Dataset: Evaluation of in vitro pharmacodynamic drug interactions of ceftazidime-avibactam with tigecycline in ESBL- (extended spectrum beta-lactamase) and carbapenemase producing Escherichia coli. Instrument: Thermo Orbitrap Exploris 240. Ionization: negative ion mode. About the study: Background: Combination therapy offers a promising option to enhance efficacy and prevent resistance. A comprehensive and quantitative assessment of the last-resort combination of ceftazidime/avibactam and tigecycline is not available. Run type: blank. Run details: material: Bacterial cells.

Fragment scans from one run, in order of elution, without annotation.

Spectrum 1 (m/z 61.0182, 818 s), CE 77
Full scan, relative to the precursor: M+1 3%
[61.018,100]

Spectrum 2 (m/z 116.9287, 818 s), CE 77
[73.030,10], [99.926,28], [116.929,100]

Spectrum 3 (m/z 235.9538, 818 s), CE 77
[59.014,100], [79.029,63], [116.849,58], [158.022,58], [198.213,63]

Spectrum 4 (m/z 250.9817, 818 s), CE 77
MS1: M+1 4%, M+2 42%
[56.103,76], [81.781,78], [168.071,100]

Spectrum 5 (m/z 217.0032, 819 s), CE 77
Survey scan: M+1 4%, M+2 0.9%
[59.014,100], [84.020,3], [110.864,3], [174.993,26], [217.004,10]

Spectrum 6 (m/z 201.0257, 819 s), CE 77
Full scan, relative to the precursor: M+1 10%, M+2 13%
[55.775,4], [58.456,4], [59.014,100], [105.353,4], [106.101,4], [157.036,8]

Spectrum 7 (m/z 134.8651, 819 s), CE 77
[61.910,5], [88.909,6], [99.926,26], [134.866,100]

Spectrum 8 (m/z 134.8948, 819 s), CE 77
[87.031,3], [99.926,15], [134.895,100]

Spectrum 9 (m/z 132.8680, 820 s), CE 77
[71.014,25], [115.004,46], [132.868,100]

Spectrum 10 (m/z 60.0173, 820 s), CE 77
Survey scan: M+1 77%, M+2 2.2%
[59.014,1], [60.017,100]

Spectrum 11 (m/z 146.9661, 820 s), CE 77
[45.994,3], [61.988,100]

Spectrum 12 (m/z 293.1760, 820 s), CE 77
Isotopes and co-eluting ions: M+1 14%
[192.118,9], [220.148,49], [221.155,100], [236.105,48], [274.880,11]

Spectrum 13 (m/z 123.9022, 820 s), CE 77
[47.257,9], [66.232,8], [83.784,8], [114.683,8], [123.902,100]

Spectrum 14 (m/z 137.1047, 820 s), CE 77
[40.990,21], [94.981,35], [137.105,100]

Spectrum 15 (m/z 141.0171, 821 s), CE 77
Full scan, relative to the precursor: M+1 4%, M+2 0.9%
[59.014,100]

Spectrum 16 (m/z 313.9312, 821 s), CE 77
[61.988,100], [75.888,14], [107.918,19], [172.942,16], [195.164,16]

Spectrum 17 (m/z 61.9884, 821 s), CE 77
[45.994,7], [61.988,100]

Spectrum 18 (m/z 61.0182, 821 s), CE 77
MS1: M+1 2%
[61.018,100]

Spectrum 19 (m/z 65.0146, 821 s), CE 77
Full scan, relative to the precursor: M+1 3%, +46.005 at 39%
[65.015,100]

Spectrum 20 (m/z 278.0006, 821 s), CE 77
[52.544,74], [69.982,87], [95.752,80], [138.548,100], [160.839,77]

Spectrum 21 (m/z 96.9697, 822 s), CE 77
[78.959,81], [78.967,17], [79.957,100]

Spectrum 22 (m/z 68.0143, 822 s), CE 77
[43.292,15], [50.004,64], [52.480,15], [54.533,13], [56.453,14], [68.014,100]

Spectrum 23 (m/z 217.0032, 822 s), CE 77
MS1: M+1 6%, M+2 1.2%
[56.078,3], [59.014,100], [130.139,3], [174.993,31], [217.004,12]

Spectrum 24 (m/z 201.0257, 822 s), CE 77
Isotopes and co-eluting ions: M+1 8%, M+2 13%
[46.200,4], [48.818,4], [59.014,100], [157.036,5], [160.721,5], [201.026,4]

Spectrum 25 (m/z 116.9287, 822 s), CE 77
[73.030,11], [92.890,2], [99.926,31], [108.071,2], [116.929,100]

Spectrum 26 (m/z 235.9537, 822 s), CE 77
[59.014,100], [74.599,55], [105.229,53], [131.244,64], [146.440,52]

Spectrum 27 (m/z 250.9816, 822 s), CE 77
[71.270,100]

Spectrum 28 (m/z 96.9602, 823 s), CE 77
[78.959,20], [78.965,3], [79.957,21], [96.960,100]

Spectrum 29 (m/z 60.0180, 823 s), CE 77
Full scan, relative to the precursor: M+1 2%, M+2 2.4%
[59.014,1], [60.017,100]

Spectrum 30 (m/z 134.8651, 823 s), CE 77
[51.066,6], [79.077,7], [99.926,34], [134.866,100]

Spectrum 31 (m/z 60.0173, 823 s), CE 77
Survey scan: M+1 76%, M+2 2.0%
[60.017,100]

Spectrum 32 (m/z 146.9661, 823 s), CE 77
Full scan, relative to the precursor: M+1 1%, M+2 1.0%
[45.994,5], [61.988,100]

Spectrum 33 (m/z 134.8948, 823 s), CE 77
[40.542,2], [44.602,2], [99.926,11], [104.277,3], [128.745,2], [134.895,100]

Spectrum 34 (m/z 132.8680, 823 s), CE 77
[43.019,7], [46.060,7], [71.014,30], [115.004,48], [132.868,100]

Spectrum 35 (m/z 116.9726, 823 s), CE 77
[73.030,31], [99.926,100], [110.074,6]

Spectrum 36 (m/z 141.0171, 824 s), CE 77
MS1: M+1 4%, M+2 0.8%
[59.014,100]

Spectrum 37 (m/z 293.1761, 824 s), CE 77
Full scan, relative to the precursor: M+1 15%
[71.014,8], [220.146,44], [221.155,100], [236.106,74], [274.881,13]

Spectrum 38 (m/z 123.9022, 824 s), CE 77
[41.990,10], [42.212,10], [50.884,11], [107.656,10], [123.902,100]

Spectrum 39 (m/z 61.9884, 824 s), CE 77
[45.994,7], [61.988,100]

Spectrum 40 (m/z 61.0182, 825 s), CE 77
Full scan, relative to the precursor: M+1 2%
[49.899,1], [61.018,100]

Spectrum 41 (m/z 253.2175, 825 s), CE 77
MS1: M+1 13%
[208.484,15], [253.217,100]

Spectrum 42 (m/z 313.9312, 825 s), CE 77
[60.999,18], [61.976,18], [61.989,100], [78.071,20], [273.093,20]

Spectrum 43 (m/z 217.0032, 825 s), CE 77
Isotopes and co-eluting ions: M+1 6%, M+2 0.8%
[59.014,100], [99.909,3], [174.993,34], [217.004,13]

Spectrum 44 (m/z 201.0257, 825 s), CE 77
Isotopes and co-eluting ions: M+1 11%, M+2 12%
[59.014,100], [88.914,4], [130.844,4], [157.036,6], [201.027,6]

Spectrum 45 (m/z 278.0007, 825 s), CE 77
[66.465,78], [151.449,100], [153.812,81], [160.873,90]

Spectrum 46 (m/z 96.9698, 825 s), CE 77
[68.919,15], [78.959,100], [78.965,16], [79.958,75]

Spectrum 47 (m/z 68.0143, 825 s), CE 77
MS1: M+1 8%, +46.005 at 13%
[42.275,13], [50.004,56], [54.604,12], [58.754,13], [68.014,100]

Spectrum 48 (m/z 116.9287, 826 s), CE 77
[44.999,2], [73.030,13], [84.091,2], [99.926,35], [116.929,100]

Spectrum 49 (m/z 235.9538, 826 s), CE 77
[50.072,34], [59.014,100], [63.996,35], [95.057,35], [154.126,41]

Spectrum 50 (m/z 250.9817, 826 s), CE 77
[104.856,100], [147.766,81]

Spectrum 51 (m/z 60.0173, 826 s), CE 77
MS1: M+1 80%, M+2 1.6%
[60.017,100]

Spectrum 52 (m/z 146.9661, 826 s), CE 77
[45.994,4], [61.988,100]

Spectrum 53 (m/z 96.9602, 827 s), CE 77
[78.959,37], [78.965,6], [79.958,23], [96.960,100]

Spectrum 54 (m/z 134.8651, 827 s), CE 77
[99.926,30], [107.110,6], [134.866,100]

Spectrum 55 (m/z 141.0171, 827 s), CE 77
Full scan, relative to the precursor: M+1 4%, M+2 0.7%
[59.014,100]

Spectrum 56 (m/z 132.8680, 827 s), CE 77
[71.014,26], [75.947,5], [115.003,42], [132.868,100]

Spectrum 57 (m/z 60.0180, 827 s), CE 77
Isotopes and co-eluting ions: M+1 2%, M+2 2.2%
[60.017,100]

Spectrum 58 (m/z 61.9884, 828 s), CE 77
[45.994,7], [61.988,100]

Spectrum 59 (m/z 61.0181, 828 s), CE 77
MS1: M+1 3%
[45.025,1], [61.018,100]

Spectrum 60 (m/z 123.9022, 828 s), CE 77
[58.080,10], [77.261,9], [123.902,100]

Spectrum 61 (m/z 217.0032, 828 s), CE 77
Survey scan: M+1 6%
[59.014,100], [112.082,3], [174.993,33], [181.888,3], [217.004,12]

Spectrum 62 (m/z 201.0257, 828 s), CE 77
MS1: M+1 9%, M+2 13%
[48.905,4], [48.950,4], [59.014,100], [157.037,8], [201.023,4]

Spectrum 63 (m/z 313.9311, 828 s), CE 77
[55.040,21], [61.988,100], [160.854,19], [262.039,18], [272.985,18]

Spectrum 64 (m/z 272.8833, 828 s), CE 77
[50.770,10], [51.556,11], [99.926,39], [116.929,100], [190.547,11]

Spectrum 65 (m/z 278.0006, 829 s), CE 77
[86.530,77], [97.314,82], [128.104,84], [132.557,84], [169.226,74], [174.476,91], [188.669,100]

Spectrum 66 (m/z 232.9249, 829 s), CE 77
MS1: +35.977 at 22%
[154.948,24], [214.915,100], [232.926,72]

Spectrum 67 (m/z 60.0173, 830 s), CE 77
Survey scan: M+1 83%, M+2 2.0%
[60.017,100]

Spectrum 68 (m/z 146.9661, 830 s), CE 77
[45.994,4], [61.988,100]

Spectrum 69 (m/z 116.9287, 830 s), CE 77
[41.018,2], [43.975,3], [73.030,13], [99.926,42], [116.929,100]

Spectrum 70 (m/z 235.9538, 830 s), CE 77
[55.405,51], [59.014,100], [195.633,44]

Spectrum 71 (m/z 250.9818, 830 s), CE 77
[55.050,98], [67.005,100], [78.107,85], [113.095,86], [146.150,90], [147.009,98], [177.090,91], [178.165,95], [201.000,95], [235.801,93]

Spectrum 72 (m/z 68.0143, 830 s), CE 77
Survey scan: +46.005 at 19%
[41.396,11], [50.004,44], [68.014,100]

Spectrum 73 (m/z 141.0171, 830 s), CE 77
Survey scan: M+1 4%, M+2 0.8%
[59.014,100]

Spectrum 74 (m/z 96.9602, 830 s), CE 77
[48.967,6], [78.959,32], [78.965,11], [79.958,19], [96.960,100]

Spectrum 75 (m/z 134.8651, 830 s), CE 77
[99.926,42], [125.032,7], [134.866,100]

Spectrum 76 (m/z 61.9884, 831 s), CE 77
[45.994,7], [61.988,100]

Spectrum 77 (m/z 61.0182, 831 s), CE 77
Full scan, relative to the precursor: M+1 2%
[49.070,1], [61.018,100]

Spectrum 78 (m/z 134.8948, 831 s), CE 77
[44.011,3], [51.931,3], [99.926,10], [134.895,100]

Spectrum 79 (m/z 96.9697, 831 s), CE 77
[63.997,14], [78.959,100], [79.958,53], [96.969,32]

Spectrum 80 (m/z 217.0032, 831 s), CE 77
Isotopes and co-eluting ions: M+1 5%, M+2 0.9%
[59.014,100], [95.467,3], [171.344,3], [174.993,35], [195.367,4], [217.004,10]

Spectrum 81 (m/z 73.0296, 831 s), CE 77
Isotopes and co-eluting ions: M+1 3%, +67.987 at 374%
[60.090,6], [73.030,100]

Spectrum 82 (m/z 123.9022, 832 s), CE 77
[42.014,11], [79.795,11], [94.030,13], [123.902,100]

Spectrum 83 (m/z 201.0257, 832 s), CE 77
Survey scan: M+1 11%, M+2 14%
[56.210,4], [59.014,100], [66.654,4], [68.583,3], [82.173,3], [157.036,8], [201.025,8]

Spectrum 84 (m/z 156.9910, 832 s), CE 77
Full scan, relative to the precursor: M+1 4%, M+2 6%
[41.581,8], [42.561,8], [55.299,8], [59.014,100], [62.778,8]

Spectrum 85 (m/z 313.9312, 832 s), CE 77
[52.440,21], [55.949,21], [60.372,21], [61.988,100], [299.247,23]

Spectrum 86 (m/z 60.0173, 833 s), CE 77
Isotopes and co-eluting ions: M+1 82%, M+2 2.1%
[59.014,1], [60.017,100]

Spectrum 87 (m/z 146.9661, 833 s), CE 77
[45.993,4], [61.988,100]

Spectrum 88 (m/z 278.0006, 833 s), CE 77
[94.955,100], [163.997,97]

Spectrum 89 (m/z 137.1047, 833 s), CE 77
[99.926,27], [137.105,100]

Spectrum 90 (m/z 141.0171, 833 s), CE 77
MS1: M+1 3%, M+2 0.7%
[59.014,100]

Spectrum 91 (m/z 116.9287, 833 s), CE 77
[73.030,10], [99.926,32], [116.929,100]

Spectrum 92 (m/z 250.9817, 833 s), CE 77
[60.804,98], [81.635,93], [110.502,93], [120.502,100]

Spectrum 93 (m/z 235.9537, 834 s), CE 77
[59.014,100], [59.916,69], [61.299,99], [99.326,75]

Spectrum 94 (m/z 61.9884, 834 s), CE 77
[45.994,7], [61.988,100]

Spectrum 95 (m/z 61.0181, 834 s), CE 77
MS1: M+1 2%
[60.993,1], [61.018,100]

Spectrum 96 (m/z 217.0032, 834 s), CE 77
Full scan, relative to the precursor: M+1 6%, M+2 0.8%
[51.947,3], [59.014,100], [174.993,35], [217.003,14]

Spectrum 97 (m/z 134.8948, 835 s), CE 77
[99.926,12], [117.073,3], [134.895,100]

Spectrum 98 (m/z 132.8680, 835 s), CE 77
[43.019,8], [71.014,24], [99.924,6], [115.004,42], [132.868,100]

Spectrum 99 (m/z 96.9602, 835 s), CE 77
[78.959,45], [79.958,26], [96.960,100]

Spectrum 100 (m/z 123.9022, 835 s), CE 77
[52.688,9], [94.030,12], [123.902,100]

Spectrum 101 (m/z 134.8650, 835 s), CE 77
[62.878,7], [65.518,7], [99.926,30], [134.866,100]

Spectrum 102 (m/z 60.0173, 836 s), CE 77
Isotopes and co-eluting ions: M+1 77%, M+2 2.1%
[60.017,100]

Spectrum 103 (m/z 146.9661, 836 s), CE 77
[45.994,3], [61.988,100]

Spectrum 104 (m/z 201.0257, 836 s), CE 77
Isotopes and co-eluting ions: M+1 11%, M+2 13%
[45.632,4], [52.357,4], [59.014,100], [157.036,6], [201.027,5]

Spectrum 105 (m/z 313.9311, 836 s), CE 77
[61.988,100], [84.559,20], [94.411,22], [95.922,22], [109.337,23], [134.147,19], [174.504,19], [186.573,23]

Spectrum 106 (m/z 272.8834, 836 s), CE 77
[62.491,10], [92.538,10], [99.926,37], [100.056,12], [116.929,100], [158.234,14]

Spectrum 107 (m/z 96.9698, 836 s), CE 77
[78.959,100], [78.965,18], [79.958,55], [96.969,34]

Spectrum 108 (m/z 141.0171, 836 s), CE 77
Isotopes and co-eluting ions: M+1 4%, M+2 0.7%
[59.014,100]

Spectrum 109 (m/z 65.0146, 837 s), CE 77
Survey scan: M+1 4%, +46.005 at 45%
[65.015,100]

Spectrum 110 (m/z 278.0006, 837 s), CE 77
[61.989,100], [73.315,93], [91.984,76], [242.829,87]

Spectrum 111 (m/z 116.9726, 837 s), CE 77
[73.030,33], [99.926,100]

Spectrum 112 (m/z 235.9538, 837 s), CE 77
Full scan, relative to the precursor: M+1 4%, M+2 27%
[56.373,48], [59.014,100]

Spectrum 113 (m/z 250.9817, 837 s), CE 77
[55.345,91], [99.742,96], [109.007,100], [152.458,97], [195.372,96]

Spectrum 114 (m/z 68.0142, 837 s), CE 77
[47.448,10], [50.004,46], [68.014,100]

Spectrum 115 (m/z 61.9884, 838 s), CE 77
[45.994,7], [61.988,100]

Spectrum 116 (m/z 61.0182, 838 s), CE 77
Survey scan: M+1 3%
[61.018,100]

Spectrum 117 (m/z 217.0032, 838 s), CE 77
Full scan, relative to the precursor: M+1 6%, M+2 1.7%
[59.014,100], [139.955,3], [174.993,35], [217.003,13]

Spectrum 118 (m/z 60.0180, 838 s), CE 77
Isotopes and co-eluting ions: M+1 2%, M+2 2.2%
[60.017,100]
